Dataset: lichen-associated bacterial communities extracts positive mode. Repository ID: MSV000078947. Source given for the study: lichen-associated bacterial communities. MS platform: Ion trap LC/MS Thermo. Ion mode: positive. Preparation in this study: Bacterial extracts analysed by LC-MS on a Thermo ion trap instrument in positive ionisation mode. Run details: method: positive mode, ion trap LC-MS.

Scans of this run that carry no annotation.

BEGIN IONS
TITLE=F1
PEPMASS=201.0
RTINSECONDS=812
128.8 100
182.9 33
146.8 24
110.9 17
127.5 6
158.7 5
END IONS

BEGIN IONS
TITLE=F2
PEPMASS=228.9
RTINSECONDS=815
210.9 100
146.9 48
128.8 32
199.9 22
193.0 19
85.9 14
183.1 11
100.9 8
86.9 7
140.9 7
182.0 7
228.5 7
199.0 6
153.8 6
209.9 6
166.4 5
172.0 5
70.9 5
END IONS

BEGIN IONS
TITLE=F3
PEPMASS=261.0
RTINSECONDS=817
233.0 100
136.0 82
196.9 35
155.0 29
242.1 16
244.3 11
188.2 9
219.1 9
243.1 7
261.0 7
147.1 7
137.0 6
231.9 6
190.0 6
174.7 5
120.3 5
234.1 5
215.2 5
END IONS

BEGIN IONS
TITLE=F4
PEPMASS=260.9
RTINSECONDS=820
136.0 100
233.0 85
155.0 30
147.1 10
204.8 7
197.1 7
260.9 6
214.0 5
243.2 4
END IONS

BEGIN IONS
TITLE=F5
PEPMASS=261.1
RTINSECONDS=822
135.9 100
233.0 92
155.0 11
107.0 9
234.0 9
215.9 8
146.9 8
214.9 5
243.1 4
190.2 4
END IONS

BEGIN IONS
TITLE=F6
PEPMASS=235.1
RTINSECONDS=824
207.0 100
161.9 13
120.0 11
217.1 10
188.9 9
160.0 4
END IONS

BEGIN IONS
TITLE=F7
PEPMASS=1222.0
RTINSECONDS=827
1090.1 100
990.1 56
1221.8 21
878.0 21
977.9 18
767.1 12
666.1 12
979.1 11
1090.9 10
879.1 9
1173.7 8
890.1 7
1089.4 6
745.8 6
867.0 5
1070.0 4
754.1 4
END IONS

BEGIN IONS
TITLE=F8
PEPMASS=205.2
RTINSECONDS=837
177.0 100
163.1 86
187.0 43
94.0 30
196.5 26
120.9 23
119.5 21
188.1 19
120.1 17
144.8 15
150.9 15
66.8 15
121.9 14
93.0 14
104.9 12
131.9 11
176.1 10
154.1 10
END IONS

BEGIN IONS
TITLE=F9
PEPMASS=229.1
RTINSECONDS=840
210.9 100
128.8 78
146.8 70
182.0 58
210.0 28
86.0 24
193.0 20
181.3 16
153.9 16
87.0 14
140.8 10
200.1 10
111.1 8
194.9 6
186.2 6
182.7 5
70.8 5
175.1 4
END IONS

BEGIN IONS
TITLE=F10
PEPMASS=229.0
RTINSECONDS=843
211.0 100
182.0 94
128.8 73
146.7 67
210.2 63
193.0 29
140.8 28
86.1 22
199.8 18
128.1 18
182.8 17
181.2 13
114.0 11
111.0 10
86.8 10
179.2 9
229.0 8
152.8 8
END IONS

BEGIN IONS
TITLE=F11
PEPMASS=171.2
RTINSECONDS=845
125.9 100
143.0 39
85.9 37
115.0 26
113.8 21
123.9 18
153.9 18
142.0 15
153.0 14
97.1 12
87.0 11
89.1 11
98.2 9
75.0 7
91.9 6
168.7 6
71.9 6
147.7 6
END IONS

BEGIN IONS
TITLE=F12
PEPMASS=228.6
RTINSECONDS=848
182.0 100
210.0 51
86.0 49
211.0 38
181.2 36
87.1 29
200.0 22
186.8 20
114.0 16
201.1 10
199.1 10
140.0 9
182.9 9
113.0 9
204.6 8
153.1 8
178.0 6
171.0 5
END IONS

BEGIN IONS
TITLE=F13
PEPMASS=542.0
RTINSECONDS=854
332.9 100
510.6 83
522.9 82
499.8 65
494.0 38
496.1 38
333.9 38
494.8 37
332.3 32
523.8 32
297.6 29
502.6 27
355.6 26
531.2 26
538.1 24
498.5 21
406.2 20
513.8 19
END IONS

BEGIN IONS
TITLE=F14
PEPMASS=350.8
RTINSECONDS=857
332.9 100
350.9 30
261.8 24
332.1 23
318.9 15
279.6 14
330.8 10
268.3 10
278.0 10
287.2 9
280.9 9
264.9 8
219.0 8
305.0 7
338.8 7
321.0 7
286.4 7
292.9 6
END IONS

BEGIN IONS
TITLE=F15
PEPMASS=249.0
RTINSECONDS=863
231.0 100
203.1 31
174.9 25
230.2 7
202.4 6
157.8 5
248.8 5
205.1 4
END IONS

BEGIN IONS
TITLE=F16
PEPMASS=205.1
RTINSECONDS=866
176.9 100
120.0 50
159.8 16
132.1 11
148.0 5
END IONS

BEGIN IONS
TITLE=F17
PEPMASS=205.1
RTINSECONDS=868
177.0 100
120.0 67
132.1 11
159.8 10
176.2 6
END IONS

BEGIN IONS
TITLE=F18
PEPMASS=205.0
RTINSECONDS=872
176.9 100
120.0 45
159.8 13
132.1 12
176.2 9
147.8 7
131.0 6
END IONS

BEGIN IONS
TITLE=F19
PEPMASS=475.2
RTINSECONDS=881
475.2 100
249.0 72
473.0 35
289.7 17
288.9 17
447.2 11
229.5 11
358.9 10
265.6 10
301.1 9
408.4 7
269.1 6
300.1 6
301.8 5
459.7 5
373.4 4
340.2 4
258.2 4
END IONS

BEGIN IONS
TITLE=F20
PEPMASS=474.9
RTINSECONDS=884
474.9 100
248.9 69
473.0 48
300.6 20
301.3 18
437.7 14
447.2 11
457.0 10
289.4 9
389.3 8
431.0 7
372.1 7
302.0 6
324.4 5
415.2 5
384.2 5
281.1 4
322.1 4
END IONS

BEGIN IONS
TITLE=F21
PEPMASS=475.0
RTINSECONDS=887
475.1 100
249.0 91
289.4 32
418.6 13
300.4 13
301.7 12
473.1 10
435.4 8
445.9 7
333.0 6
441.7 6
361.1 5
394.9 5
341.5 5
457.2 5
388.7 4
257.2 4
END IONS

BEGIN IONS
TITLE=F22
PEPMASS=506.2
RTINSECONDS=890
463.0 100
489.1 61
478.0 26
340.8 24
460.1 23
348.0 17
410.0 16
503.6 13
464.1 13
407.9 12
364.9 12
367.0 12
366.0 10
394.1 10
419.1 10
479.2 10
315.8 8
461.0 8
END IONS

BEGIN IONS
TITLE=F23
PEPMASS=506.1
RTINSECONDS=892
463.1 100
460.0 31
478.0 30
364.8 24
489.2 19
488.2 13
487.3 13
503.4 12
340.8 11
450.3 11
485.9 11
361.8 10
445.1 10
347.8 10
408.1 9
419.1 7
411.0 7
416.9 6
END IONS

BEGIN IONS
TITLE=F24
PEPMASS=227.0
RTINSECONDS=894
181.0 100
85.9 75
199.0 41
209.0 37
152.9 23
180.3 10
182.0 8
210.2 8
96.1 6
END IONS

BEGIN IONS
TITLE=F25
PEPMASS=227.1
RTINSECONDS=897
181.0 100
86.0 68
199.0 57
209.0 43
152.9 36
210.2 19
170.3 10
180.3 9
95.9 9
68.0 5
150.0 4
END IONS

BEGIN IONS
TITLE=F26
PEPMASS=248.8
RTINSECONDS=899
231.0 100
155.1 38
202.9 22
94.1 17
238.5 16
220.9 11
224.7 11
174.9 7
178.9 6
189.7 6
205.9 6
241.3 5
END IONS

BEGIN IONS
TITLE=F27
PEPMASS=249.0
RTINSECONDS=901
230.9 100
154.9 46
249.0 28
220.1 25
203.1 14
94.0 10
201.9 9
181.9 8
98.9 5
181.2 5
164.1 4
END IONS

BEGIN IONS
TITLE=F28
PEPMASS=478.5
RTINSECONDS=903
450.4 100
451.5 62
446.9 54
388.3 46
459.9 43
394.9 40
325.0 38
411.1 35
295.3 33
466.5 29
354.2 28
461.1 24
412.0 23
406.2 21
449.1 21
393.5 21
468.2 18
453.9 18
END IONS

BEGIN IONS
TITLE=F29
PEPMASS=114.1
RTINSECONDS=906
78.9 100
96.9 74
67.9 43
44.0 33
96.1 31
69.3 26
END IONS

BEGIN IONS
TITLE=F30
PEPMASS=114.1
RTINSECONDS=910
71.9 100
86.0 76
67.9 53
102.4 31
96.8 27
79.0 21
95.7 5
END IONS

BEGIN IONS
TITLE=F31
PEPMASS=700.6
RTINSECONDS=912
683.0 100
682.4 55
604.6 29
663.8 28
656.6 26
646.4 24
631.8 23
488.3 22
544.8 21
664.5 19
644.1 16
490.9 15
638.3 10
680.5 7
END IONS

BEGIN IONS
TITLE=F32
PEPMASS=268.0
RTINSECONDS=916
249.0 100
222.1 78
210.7 48
220.9 44
258.2 42
266.2 39
247.9 38
268.3 38
264.2 27
120.0 24
146.7 23
197.6 20
225.0 20
249.9 20
165.8 19
226.9 19
240.3 19
156.2 17
END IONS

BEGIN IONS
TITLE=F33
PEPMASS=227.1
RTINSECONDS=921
199.1 100
86.0 73
152.9 24
210.2 20
181.0 17
171.1 13
136.0 11
143.2 10
182.0 9
209.0 6
114.1 5
166.0 4
END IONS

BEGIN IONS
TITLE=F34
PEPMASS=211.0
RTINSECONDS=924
183.0 100
70.0 59
193.2 57
85.9 52
182.1 44
181.1 38
154.9 36
166.9 24
192.3 22
194.1 15
153.8 14
162.9 11
138.2 9
168.8 8
175.0 8
97.9 6
167.7 6
209.3 5
END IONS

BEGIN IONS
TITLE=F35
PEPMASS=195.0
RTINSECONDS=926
138.1 100
70.0 57
135.0 43
175.9 30
191.5 27
185.1 21
151.2 19
180.1 14
195.4 12
58.0 11
180.9 10
111.9 10
138.7 8
92.9 7
162.4 7
152.8 6
98.0 5
136.1 5
END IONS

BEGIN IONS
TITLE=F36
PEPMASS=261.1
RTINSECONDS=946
215.1 100
120.1 73
233.0 64
186.9 31
85.9 17
243.0 15
170.1 8
119.4 5
121.2 4
END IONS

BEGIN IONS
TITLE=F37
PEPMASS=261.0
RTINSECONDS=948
120.1 100
215.0 97
233.0 70
86.0 35
242.9 32
187.1 26
119.3 6
END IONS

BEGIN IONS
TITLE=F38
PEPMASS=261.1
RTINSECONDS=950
215.0 100
120.0 89
233.0 69
85.9 38
243.0 28
186.9 24
242.2 8
215.9 7
170.1 6
END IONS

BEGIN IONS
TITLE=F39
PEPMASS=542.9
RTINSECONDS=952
283.0 100
334.0 58
317.6 53
524.6 47
523.7 44
298.6 41
300.0 41
484.9 37
494.7 32
452.7 29
428.3 28
336.8 28
540.8 27
316.4 24
537.1 23
480.5 21
315.8 18
300.9 17
END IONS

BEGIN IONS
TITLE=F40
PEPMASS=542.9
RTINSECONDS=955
282.9 100
541.2 62
341.0 31
429.0 25
317.2 22
485.1 20
376.3 18
523.0 17
332.7 15
322.5 15
332.0 15
334.5 13
524.3 13
315.4 13
427.6 12
287.0 12
299.9 11
399.4 11
END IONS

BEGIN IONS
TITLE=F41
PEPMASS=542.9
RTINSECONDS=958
332.8 100
525.3 94
524.2 94
446.3 76
531.6 73
459.7 65
498.7 64
282.9 63
382.0 60
422.9 55
484.5 48
519.9 48
486.1 47
155.9 32
432.9 32
314.0 31
215.9 29
323.4 27
END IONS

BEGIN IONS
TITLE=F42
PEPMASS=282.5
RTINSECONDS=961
272.8 100
265.4 37
198.2 30
282.5 30
232.9 20
196.5 17
155.0 15
121.9 12
211.7 5
END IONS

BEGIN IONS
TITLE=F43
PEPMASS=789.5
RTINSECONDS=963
658.4 100
309.9 49
772.0 44
720.1 39
739.0 38
721.6 35
700.6 25
776.2 25
771.1 23
770.5 22
750.8 22
511.1 20
674.0 19
733.4 17
654.0 16
714.9 14
655.3 11
753.5 10
END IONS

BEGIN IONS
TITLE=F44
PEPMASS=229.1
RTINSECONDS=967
211.1 100
128.8 86
146.7 79
210.5 77
200.1 38
193.0 33
182.1 26
199.0 25
110.7 25
140.9 23
85.9 22
82.8 19
87.1 13
171.6 13
101.1 13
126.9 8
167.1 8
142.9 7
END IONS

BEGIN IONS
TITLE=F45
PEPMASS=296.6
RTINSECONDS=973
268.0 100
119.9 61
268.9 32
220.1 25
265.0 24
121.1 20
211.8 20
250.9 20
255.1 20
279.2 19
226.8 17
278.0 11
239.9 10
286.9 9
261.0 9
137.0 6
280.3 6
273.9 6
END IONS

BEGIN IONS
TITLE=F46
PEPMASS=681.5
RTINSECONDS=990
509.9 100
621.4 45
605.9 41
642.5 32
595.9 31
558.0 29
612.5 26
538.0 26
585.8 23
644.8 18
601.4 18
432.5 18
555.2 15
648.6 14
671.5 13
564.6 12
630.2 12
516.9 11
END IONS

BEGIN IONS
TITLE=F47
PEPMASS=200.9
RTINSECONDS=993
128.8 100
182.9 35
110.8 22
146.9 12
127.8 12
176.6 9
201.2 7
101.0 6
153.1 5
END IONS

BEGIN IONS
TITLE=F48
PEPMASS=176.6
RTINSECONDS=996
135.0 100
176.8 91
159.0 74
166.7 32
138.8 21
148.8 17
165.4 16
158.0 10
172.1 9
131.9 8
160.0 5
END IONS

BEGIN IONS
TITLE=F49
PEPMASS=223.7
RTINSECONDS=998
164.9 100
148.9 15
167.0 12
180.9 11
163.5 11
204.8 11
92.8 8
121.0 7
162.0 6
194.9 5
199.5 5
180.0 5
123.7 5
134.3 5
175.1 4
END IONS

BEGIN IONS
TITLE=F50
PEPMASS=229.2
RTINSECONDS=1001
211.0 100
128.9 66
146.8 58
210.3 42
199.9 21
181.8 14
87.0 14
86.0 13
140.9 11
128.2 9
193.1 9
186.2 8
100.8 7
168.0 6
85.0 6
110.8 6
68.6 4
END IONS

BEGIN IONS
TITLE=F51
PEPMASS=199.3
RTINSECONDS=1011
186.9 100
180.8 54
170.9 54
153.0 51
195.7 51
157.7 48
170.0 42
169.0 40
111.1 39
184.3 30
199.4 28
188.6 27
182.1 25
84.9 25
140.1 22
175.8 22
125.1 20
124.3 19
END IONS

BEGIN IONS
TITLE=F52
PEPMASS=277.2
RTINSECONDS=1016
249.1 100
136.0 60
231.9 12
171.1 9
86.0 5
248.1 4
END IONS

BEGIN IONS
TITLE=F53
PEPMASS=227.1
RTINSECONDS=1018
86.0 100
199.0 96
181.1 40
209.0 39
153.0 25
136.2 20
142.9 10
171.0 10
166.1 9
183.1 9
95.8 9
227.1 8
210.1 7
114.1 7
117.0 7
224.7 6
170.1 6
182.2 5
END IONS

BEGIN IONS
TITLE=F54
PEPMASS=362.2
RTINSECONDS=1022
332.9 100
333.8 82
361.9 40
339.0 32
334.8 12
317.0 11
356.8 9
355.7 9
338.3 5
332.2 5
318.1 5
330.8 5
END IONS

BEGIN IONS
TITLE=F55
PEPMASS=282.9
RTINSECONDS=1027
254.0 100
282.9 21
246.0 15
260.9 9
181.1 9
255.3 8
216.8 6
235.2 5
119.8 5
236.8 5
267.9 5
END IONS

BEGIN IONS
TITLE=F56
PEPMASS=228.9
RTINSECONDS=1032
210.9 100
128.7 39
200.0 36
146.9 28
209.9 21
87.1 17
229.0 13
86.0 12
182.0 12
212.0 11
192.8 11
68.0 8
130.0 7
153.8 7
183.2 6
201.3 6
143.8 5
82.8 5
END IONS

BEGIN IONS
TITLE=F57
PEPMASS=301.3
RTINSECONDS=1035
282.1 100
283.1 32
255.0 16
229.1 13
271.9 11
258.0 10
301.0 8
284.0 7
270.9 7
220.2 6
272.9 6
265.1 6
254.0 6
295.8 6
256.7 5
247.4 5
155.7 4
END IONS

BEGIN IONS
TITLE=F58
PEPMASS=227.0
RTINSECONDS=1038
85.9 100
199.0 64
181.0 47
209.1 45
210.0 16
152.8 10
198.2 8
143.2 8
140.8 8
226.8 7
97.9 5
181.9 5
95.6 5
154.3 5
124.0 5
113.8 5
183.0 4
68.0 4
END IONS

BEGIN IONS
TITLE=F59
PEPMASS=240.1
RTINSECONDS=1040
181.1 100
198.0 39
222.0 15
211.1 7
169.2 5
182.1 5
END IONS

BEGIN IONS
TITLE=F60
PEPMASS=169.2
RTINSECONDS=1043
169.1 100
91.9 14
126.9 6
145.7 4
152.1 3
END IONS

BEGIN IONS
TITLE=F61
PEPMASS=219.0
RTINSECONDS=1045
190.9 100
120.0 99
174.0 15
203.1 6
END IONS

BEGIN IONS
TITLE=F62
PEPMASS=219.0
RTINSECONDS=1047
190.9 100
120.1 89
174.0 17
119.4 5
202.9 5
END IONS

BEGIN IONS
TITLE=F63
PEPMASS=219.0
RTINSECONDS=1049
120.1 100
190.9 100
174.0 13
203.0 4
END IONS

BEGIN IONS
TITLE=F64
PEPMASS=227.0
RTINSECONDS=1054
209.1 100
86.0 90
199.1 86
181.0 34
152.8 16
210.0 15
208.2 10
136.0 8
216.6 8
198.0 6
181.7 6
67.6 5
171.0 5
178.8 5
202.7 4
END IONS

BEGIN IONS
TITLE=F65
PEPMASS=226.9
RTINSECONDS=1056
199.0 100
86.0 61
208.9 42
181.0 37
152.9 25
136.0 17
210.1 13
100.0 9
171.0 7
182.0 6
206.7 5
END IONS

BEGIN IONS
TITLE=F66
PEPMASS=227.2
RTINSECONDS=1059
199.0 100
85.9 99
209.1 57
181.0 43
170.9 24
210.1 23
136.1 19
198.0 16
85.1 12
152.9 12
143.0 9
100.2 8
208.4 7
113.9 7
181.8 7
86.6 7
158.8 6
113.1 6
END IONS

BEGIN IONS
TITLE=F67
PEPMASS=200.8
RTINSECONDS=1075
128.8 100
182.9 39
176.4 27
146.8 26
110.9 17
182.0 8
158.8 6
119.0 6
156.6 5
200.6 5
127.8 5
125.7 4
END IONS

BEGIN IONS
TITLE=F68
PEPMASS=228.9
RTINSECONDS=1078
210.9 100
128.8 56
146.8 53
210.2 23
200.1 15
192.9 14
100.7 9
140.8 8
127.8 8
183.1 8
200.9 7
85.8 7
152.7 6
86.9 6
229.1 6
82.8 5
214.6 5
218.0 5
END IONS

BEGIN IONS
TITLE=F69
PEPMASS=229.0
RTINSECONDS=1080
210.9 100
146.8 92
128.8 51
200.0 31
140.8 27
210.0 22
192.9 21
181.9 16
229.0 13
86.0 11
100.7 8
201.1 7
128.1 6
110.9 6
86.9 6
186.9 6
218.6 5
146.2 5
END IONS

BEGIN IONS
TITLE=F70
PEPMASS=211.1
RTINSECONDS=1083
183.0 100
70.0 18
194.1 17
154.9 14
166.1 10
137.9 6
193.0 6
86.0 5
END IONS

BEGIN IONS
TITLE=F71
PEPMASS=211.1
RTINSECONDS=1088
183.0 100
194.1 28
69.8 17
154.9 8
85.8 7
138.1 7
166.1 6
184.0 4
END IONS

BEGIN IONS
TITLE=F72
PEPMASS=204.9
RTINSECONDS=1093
176.9 100
163.1 68
160.0 42
120.2 34
94.0 29
187.1 27
159.2 26
176.0 25
137.8 24
188.6 24
149.0 24
185.9 21
161.0 18
155.4 17
132.3 14
147.0 11
121.9 11
83.8 10
END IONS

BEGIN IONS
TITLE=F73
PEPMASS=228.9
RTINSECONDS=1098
146.8 100
210.9 95
128.8 84
210.0 30
86.0 27
200.1 26
87.0 25
140.7 22
193.0 22
182.1 20
128.1 13
181.2 9
183.1 7
171.4 7
145.4 6
82.9 6
70.9 5
199.2 5
END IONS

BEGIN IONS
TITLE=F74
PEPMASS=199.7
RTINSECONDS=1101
176.5 100
158.7 78
172.1 33
195.1 31
152.8 30
110.7 27
170.9 24
187.2 21
100.2 19
72.9 19
143.0 19
182.7 17
154.2 16
181.4 15
125.5 15
70.0 14
68.2 13
183.8 13
END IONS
